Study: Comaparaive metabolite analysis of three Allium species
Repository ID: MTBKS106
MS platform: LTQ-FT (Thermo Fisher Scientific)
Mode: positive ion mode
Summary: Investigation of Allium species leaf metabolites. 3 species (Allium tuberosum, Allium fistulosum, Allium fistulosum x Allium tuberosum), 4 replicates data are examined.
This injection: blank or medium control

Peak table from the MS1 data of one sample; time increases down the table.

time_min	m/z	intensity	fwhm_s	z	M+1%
45.63	315.093	2.4e4	33	-	-
45.63	938.288	2.0e4	41	-	-
45.63	464.142	1.3e4	48	-	-
45.63	743.192	1.3e4	37	-	-
45.63	568.182	9.9e3	28	-	-
45.63	537.166	9.3e3	34	-	-
45.67	376.032	4.2e4	35	-	-
45.67	378.028	2.9e4	22	-	-
45.67	629.205	8.7e3	17	-	-
45.67	611.300	7.1e3	17	-	-
45.70	1126.691	1.3e4	26	-	-
45.70	926.272	1.2e4	15	-	-
45.70	406.139	1.1e4	28	-	-
45.73	269.809	1.7e4	24	-	-
45.73	1253.537	1.5e4	22	-	-
45.73	376.022	1.1e4	28	-	-
45.76	540.605	2.9e4	22	-	-
45.76	371.101	2.8e4	32	-	-
45.76	264.090	1.7e4	22	-	-
45.76	628.208	1.7e4	39	-	-
45.76	1139.615	1.3e4	34	-	-
45.76	464.120	1.0e4	24	-	-
45.76	625.277	9.2e3	15	-	-
45.79	309.998	3.8e4	196	-	-
45.79	465.134	2.0e4	122	-	-
45.79	570.828	1.7e4	35	-	-
45.79	867.266	1.0e4	15	-	-
45.82	614.165	1.8e4	60	-	-
45.82	718.227	1.6e4	24	-	-
45.85	537.158	2.6e4	20	-	-
45.85	266.233	1.8e4	52	-	-
45.85	311.995	1.4e4	78	-	-
45.85	519.150	1.0e4	11	-	-
45.85	811.876	8.4e3	22	-	-
45.88	381.036	4.8e4	69	-	-
45.88	249.206	2.9e4	9	-	-
45.88	1495.660	1.6e4	18	-	-
45.88	1102.669	1.5e4	63	-	-
45.88	555.166	1.4e4	33	-	-
45.91	343.267	2.1e4	142	-	-
45.91	464.141	1.5e4	28	-	-
45.95	389.116	5.2e4	22	-	-
45.95	463.116	2.5e4	13	-	-
45.95	1124.721	1.6e4	15	1	46
45.97	553.263	2.3e4	20	-	-
45.97	380.026	1.8e4	48	-	-
45.97	1254.540	1.6e4	13	-	-
45.97	467.124	1.3e4	13	-	-
45.97	390.101	1.0e4	17	-	-
45.97	389.125	9.2e3	15	-	-
45.97	610.243	8.6e3	28	-	-
45.97	612.155	8.2e3	31	-	-
46.01	810.436	5.2e4	94	-	-
46.01	382.030	2.9e4	227	-	-
46.01	376.028	2.2e4	16	-	-
46.01	609.321	9.2e3	18	-	-
46.01	520.145	7.5e3	15	-	-
46.04	810.879	2.9e4	13	-	-
46.04	818.416	1.7e4	55	-	-
46.04	568.183	1.0e4	33	-	-
46.07	538.141	9.3e3	9	-	-
46.10	377.046	1.3e4	74	-	-
46.10	198.185	1.3e4	24	-	-
46.10	1101.736	9.8e3	16	1	92
46.13	466.127	3.2e4	153	-	-
46.13	540.940	2.3e4	24	-	-
46.13	704.198	1.1e4	11	-	-
46.16	378.029	3.2e4	31	-	-
46.16	554.197	7.5e3	15	-	-
46.16	610.242	5.9e3	13	-	-
46.19	345.282	1.5e4	28	-	-
46.19	467.125	1.4e4	41	-	-
46.19	236.179	1.1e4	20	-	-
46.19	556.160	9.3e3	17	-	-
46.22	249.206	2.8e4	54	-	-
46.22	538.165	7.0e3	13	-	-
46.25	926.271	2.3e4	33	-	-
46.25	391.103	1.4e4	44	-	-
46.25	327.272	1.1e4	30	-	-
46.28	818.918	1.8e4	13	-	-
46.28	538.141	1.4e4	13	-	-
46.28	1118.691	1.3e4	22	-	-
46.31	539.139	2.2e4	15	-	-
46.31	343.267	1.5e4	55	-	-
46.31	480.149	1.3e4	22	-	-
46.31	613.175	9.6e3	24	-	-
46.34	611.181	1.2e4	33	-	-
46.34	705.211	1.1e4	9	-	-
46.38	1123.718	1.9e4	13	-	-
46.38	628.208	1.4e4	22	-	-
46.38	867.266	1.3e4	30	-	-
46.38	463.115	1.2e4	19	-	-
46.38	488.040	1.1e4	13	-	-
46.41	609.312	2.3e4	230	-	-
46.41	538.141	1.6e4	13	-	-
46.41	297.083	9.7e3	28	-	-
46.44	473.065	1.9e4	83	-	-
46.44	198.185	1.5e4	13	-	-
46.44	667.164	1.3e4	44	-	-
46.44	612.158	1.1e4	17	-	-
46.44	568.202	9.2e3	15	-	-
46.47	389.098	1.1e4	13	-	-
46.50	463.149	1.2e4	33	-	-
46.50	642.200	9.2e3	20	-	-
46.53	371.102	3.3e4	48	-	-
46.53	612.291	1.4e4	144	-	-
46.53	338.109	9.7e3	13	-	-
46.53	389.101	9.1e3	26	-	-
46.56	359.746	1.5e4	42	-	-
46.56	237.187	1.3e4	52	-	-
46.56	818.213	1.3e4	31	-	-
46.56	519.194	9.0e3	30	-	-
46.56	376.051	8.5e3	15	-	-
46.59	557.172	1.8e4	15	-	-
46.59	791.250	1.6e4	28	-	-
46.59	699.382	1.4e4	35	-	-
46.59	463.115	1.3e4	9	-	-
46.59	464.141	1.1e4	24	-	-
46.59	554.194	9.4e3	22	-	-
46.62	537.158	3.1e4	22	-	-
46.62	224.011	1.1e4	18	-	-
46.62	716.215	1.0e4	24	-	-
46.65	359.741	1.5e4	28	-	-
46.65	1139.695	1.1e4	18	-	-
46.65	570.189	1.0e4	11	-	-
46.68	537.142	4.8e4	124	-	-
46.68	465.120	1.3e4	48	-	-
46.68	519.148	1.2e4	46	-	-
46.68	614.164	1.2e4	11	-	-
46.68	463.108	1.1e4	11	-	-
46.68	235.215	6.9e3	9	-	-
46.71	376.032	4.8e4	17	-	-
46.71	371.102	3.6e4	28	1	31
46.71	315.093	2.4e4	30	-	-
46.71	519.132	2.0e4	46	-	-
46.71	389.124	1.7e4	24	-	-
46.77	391.114	2.5e4	20	-	-
46.80	810.881	3.4e4	31	-	-
46.80	392.109	2.0e4	91	-	-
46.80	595.156	1.4e4	24	-	-
46.80	311.995	1.4e4	26	-	-
46.80	610.243	1.0e4	13	-	-
46.80	285.279	1.0e4	15	-	-
46.80	521.117	8.3e3	11	-	-
46.84	470.358	2.6e4	90	-	-
46.84	699.382	1.6e4	7	-	-
46.84	629.205	1.2e4	19	-	-
46.84	223.541	1.1e4	20	-	-
46.87	818.917	1.5e4	26	-	-
46.87	271.188	9.3e3	22	-	-
46.90	553.597	2.2e4	39	-	-
46.90	359.748	2.2e4	18	-	-
46.90	1139.618	1.4e4	50	-	-
46.90	376.051	9.6e3	9	-	-
46.90	892.231	9.4e3	18	-	-
46.90	613.156	8.0e3	15	-	-
46.93	667.191	1.3e4	15	-	-
46.96	811.406	4.4e4	31	-	-
46.96	541.282	3.0e4	13	-	-
46.96	593.147	1.4e4	13	-	-
46.99	269.810	1.7e4	30	-	-
46.99	253.086	1.6e4	24	-	-
46.99	380.020	1.1e4	52	-	-
46.99	463.115	1.0e4	15	-	-
46.99	1124.759	9.9e3	30	-	-
46.99	776.217	8.8e3	28	-	-
47.02	381.036	4.7e4	59	-	-
47.02	378.029	3.6e4	48	-	-
47.02	538.141	1.6e4	59	-	-
47.02	927.269	1.5e4	13	-	-
47.02	311.995	1.4e4	22	-	-
47.02	612.157	1.3e4	13	-	-
47.02	477.325	9.4e3	18	-	-
47.02	236.177	6.9e3	16	-	-
47.05	376.031	4.2e4	9	-	-
47.05	537.158	3.1e4	16	-	-
47.05	466.128	2.9e4	68	-	-
47.05	540.605	2.6e4	48	-	-
47.05	940.286	1.4e4	31	-	-
47.05	892.281	9.9e3	31	-	-
47.05	663.453	9.0e3	9	-	-
47.08	480.150	1.3e4	13	-	-
47.08	540.958	9.3e3	20	-	-
47.08	642.200	8.4e3	16	-	-
47.08	554.195	8.0e3	37	-	-
47.11	266.233	2.3e4	59	-	-
47.11	469.347	1.3e4	33	-	-
47.14	810.877	2.8e4	84	2	54
47.14	359.745	1.5e4	22	-	-
47.14	741.181	9.6e3	9	-	-
47.17	236.181	1.5e4	64	-	-
47.17	540.622	1.1e4	13	-	-
47.17	379.032	6.1e3	15	-	-
47.20	541.283	3.9e4	59	-	-
47.20	570.326	2.0e4	28	-	-
47.20	539.139	1.9e4	53	-	-
47.20	215.849	1.6e4	24	-	-
47.20	371.156	1.5e4	76	-	-
47.20	629.185	1.2e4	48	-	-
47.20	704.196	9.2e3	31	-	-
47.23	595.156	2.0e4	17	-	-
47.23	864.249	1.6e4	17	-	-
47.23	609.323	1.1e4	31	-	-
47.23	236.187	9.0e3	15	-	-
47.27	539.615	1.7e4	11	-	-
47.27	389.106	8.7e3	11	-	-
47.30	464.124	2.3e4	40	-	-
47.30	465.122	1.7e4	22	-	-
47.30	539.629	1.6e4	15	-	-
47.30	445.121	1.6e4	33	-	-
47.30	285.279	1.2e4	17	-	-
47.33	539.604	1.6e4	13	-	-
47.33	613.157	1.1e4	24	-	-
47.33	236.178	8.6e3	56	-	-
47.33	463.114	8.3e3	9	-	-
47.36	271.556	1.5e4	18	-	-
47.36	892.234	1.4e4	11	-	-
47.36	480.166	7.2e3	18	-	-
47.39	371.102	4.1e4	29	-	-
47.39	378.028	4.0e4	13	-	-
47.39	1124.724	1.3e4	31	-	-
47.39	445.175	1.1e4	31	-	-
47.42	538.157	3.1e4	80	-	-
47.42	892.283	1.3e4	16	-	-
47.42	376.050	1.2e4	18	-	-
47.45	811.406	4.2e4	7	-	-
47.45	309.998	3.8e4	18	-	-
47.48	610.244	9.4e3	35	-	-
47.51	540.146	1.8e4	99	-	-
47.51	569.191	1.7e4	38	-	-
47.51	539.620	1.7e4	20	-	-
47.51	539.129	8.7e3	48	-	-
47.54	520.145	1.4e4	76	-	-
47.54	811.388	1.3e4	19	-	-
47.54	613.176	1.2e4	44	-	-
47.54	627.379	9.5e3	28	-	-
47.57	269.808	1.7e4	18	-	-
47.57	810.842	1.6e4	11	-	-
47.57	463.107	1.2e4	50	-	-
47.57	702.229	1.1e4	11	-	-
47.57	612.177	1.1e4	11	-	-
47.57	855.209	1.1e4	19	-	-
47.57	611.181	9.7e3	19	-	-
47.60	249.206	2.8e4	28	-	-
47.60	776.256	1.3e4	13	-	-
47.60	593.149	1.3e4	56	-	-
47.60	327.271	1.3e4	28	-	-
47.60	810.475	1.1e4	20	-	-
47.63	612.158	1.2e4	39	-	-
47.66	378.029	3.9e4	26	-	-
47.66	389.112	3.7e4	21	-	-
47.66	555.167	1.8e4	100	-	-
47.66	608.270	1.2e4	20	-	-
47.66	792.246	9.5e3	17	-	-
47.73	628.220	1.3e4	9	-	-
47.73	593.214	1.0e4	15	-	-
47.76	371.102	3.3e4	21	-	-
47.76	519.132	2.4e4	106	-	-
47.76	999.293	1.4e4	20	-	-
47.76	556.165	1.4e4	28	-	-
47.76	625.277	1.3e4	19	-	-
47.76	941.287	1.3e4	19	-	-
47.76	642.223	1.1e4	9	-	-
47.76	864.250	1.1e4	39	-	-
47.76	850.219	8.1e3	15	-	-
47.79	642.200	1.3e4	22	-	-
47.79	378.018	9.2e3	20	-	-
47.82	519.194	1.3e4	19	-	-
47.82	685.176	1.0e4	11	-	-
47.85	482.155	1.8e4	41	-	-
47.85	568.183	1.5e4	36	-	-
47.88	1139.620	1.7e4	60	-	-
47.88	359.742	1.6e4	13	-	-
47.91	269.811	1.8e4	23	-	-
47.91	570.829	1.5e4	30	-	-
47.91	629.206	1.4e4	41	-	-
47.91	1126.655	9.0e3	32	-	-
47.91	609.230	7.9e3	15	-	-
47.91	375.987	6.7e3	22	-	-
47.94	378.028	3.7e4	13	-	-
47.94	380.027	2.6e4	34	-	-
47.94	744.194	9.0e3	32	-	-
47.98	376.032	4.7e4	19	-	-
47.98	521.137	3.1e4	119	-	-
47.98	628.185	2.8e4	130	1	53
48.01	539.623	2.1e4	9	-	-
48.01	464.142	1.4e4	91	-	-
48.01	663.456	8.2e3	8	-	-
48.04	537.167	1.9e4	50	-	-
48.04	613.157	1.4e4	19	-	-
48.07	537.158	2.9e4	24	-	-
48.07	811.387	1.3e4	11	-	-
48.07	741.183	1.1e4	22	-	-
48.10	641.573	2.1e4	56	-	-
48.10	553.597	1.7e4	28	-	-
48.13	610.296	4.2e4	128	-	-
48.13	389.112	3.4e4	65	-	-
48.13	613.175	2.3e4	21	-	-
48.13	609.328	1.2e4	26	-	-
48.13	701.399	1.2e4	11	-	-
48.13	377.036	7.6e3	7	-	-
48.13	403.305	6.5e3	9	-	-
48.16	521.120	1.1e4	19	-	-
48.16	928.269	9.5e3	19	-	-
48.19	378.028	3.4e4	9	-	-
48.19	1255.539	1.6e4	43	-	-
48.23	538.142	2.2e4	47	-	-
48.26	810.379	3.7e4	46	-	-
48.26	569.192	1.9e4	117	-	-
48.26	929.231	8.6e3	15	-	-
48.29	818.415	2.2e4	91	-	-
48.29	1253.485	1.4e4	24	-	-
48.29	850.274	1.3e4	9	-	-
48.32	541.283	2.9e4	22	-	-
48.32	667.191	9.2e3	17	-	-
48.35	378.029	4.3e4	19	-	-
48.35	465.135	2.2e4	21	-	-
48.35	266.233	1.7e4	89	-	-
48.35	465.121	1.5e4	56	-	-
48.35	855.210	1.2e4	30	-	-
48.35	716.214	1.1e4	54	-	-
48.35	480.151	1.1e4	37	-	-
48.38	308.001	4.5e4	131	-	-
48.38	249.206	2.6e4	35	-	-
48.38	380.028	2.5e4	28	-	-
48.38	553.360	2.3e4	60	-	-
48.38	595.156	1.8e4	51	-	-
48.38	864.250	1.4e4	39	-	-
48.38	520.145	1.1e4	22	-	-
48.41	818.917	1.9e4	91	-	-
48.41	867.268	1.7e4	28	-	-
48.41	556.158	1.4e4	45	-	-
48.41	1000.292	1.1e4	19	-	-
48.41	670.175	8.5e3	17	-	-
48.41	702.242	8.3e3	9	-	-
48.44	568.183	1.8e4	33	-	-
48.44	744.195	1.5e4	15	-	-
48.44	198.185	1.1e4	17	-	-
48.44	669.186	9.2e3	19	-	-
48.44	1101.738	8.5e3	19	-	-
48.44	378.050	5.7e3	13	-	-
48.48	1123.719	2.9e4	94	-	-
48.48	612.157	1.3e4	19	-	-
48.48	1124.760	1.1e4	49	-	-
48.50	776.218	1.1e4	32	-	-
48.54	345.282	1.6e4	69	-	-
48.54	554.195	1.1e4	56	-	-
48.54	1139.696	7.3e3	19	-	-
48.57	716.247	7.0e3	11	-	-
48.60	382.030	3.6e4	78	-	-
48.63	554.186	2.5e4	46	-	-
48.63	249.206	2.1e4	29	-	-
48.63	482.155	1.3e4	19	-	-
48.63	642.224	1.0e4	27	-	-
48.66	557.173	2.2e4	26	-	-
48.66	519.194	1.4e4	13	-	-
48.66	704.188	1.2e4	11	-	-
48.66	629.206	1.1e4	20	-	-
48.66	613.175	1.0e4	20	-	-
48.69	613.167	5.0e4	402	-	-
48.69	1124.724	2.2e4	52	-	-
48.69	470.358	1.8e4	37	-	-
48.69	555.168	1.6e4	29	-	-
48.69	463.115	1.3e4	26	-	-
48.72	667.165	1.6e4	126	-	-
48.72	539.626	1.5e4	24	-	-
48.72	1140.623	1.4e4	27	-	-
48.72	519.148	1.3e4	27	-	-
48.72	376.050	1.0e4	26	-	-
48.72	609.322	9.3e3	24	-	-
48.75	445.175	1.2e4	22	-	-
48.75	236.165	1.1e4	35	-	-
48.75	965.253	9.1e3	18	-	-
48.78	570.828	1.8e4	29	-	-
48.81	540.605	2.8e4	26	-	-
48.81	1495.668	1.9e4	27	-	-
48.81	628.219	1.6e4	18	-	-
48.81	556.165	1.3e4	85	-	-
48.81	593.212	1.1e4	13	-	-
48.84	466.128	3.0e4	201	-	-
48.84	595.156	2.1e4	22	-	-
48.84	311.995	1.5e4	106	-	-
48.84	702.244	1.1e4	11	-	-
48.84	463.109	1.0e4	26	-	-
48.87	271.556	1.5e4	38	-	-
48.87	924.251	9.6e3	11	-	-
48.87	612.202	9.2e3	18	-	-
48.90	378.029	4.5e4	33	-	-
48.90	461.331	2.6e4	76	-	-
48.90	694.498	1.5e4	13	-	-
48.90	481.158	1.4e4	18	-	-
48.90	379.044	1.3e4	24	-	-
48.90	811.386	1.2e4	27	-	-
48.90	541.276	1.1e4	18	-	-
48.93	519.133	2.5e4	133	-	-
48.93	538.142	2.0e4	37	-	-
48.93	701.400	1.7e4	71	-	-
48.93	465.122	1.4e4	18	-	-
48.93	1013.311	1.2e4	11	-	-
48.93	608.268	1.1e4	13	-	-
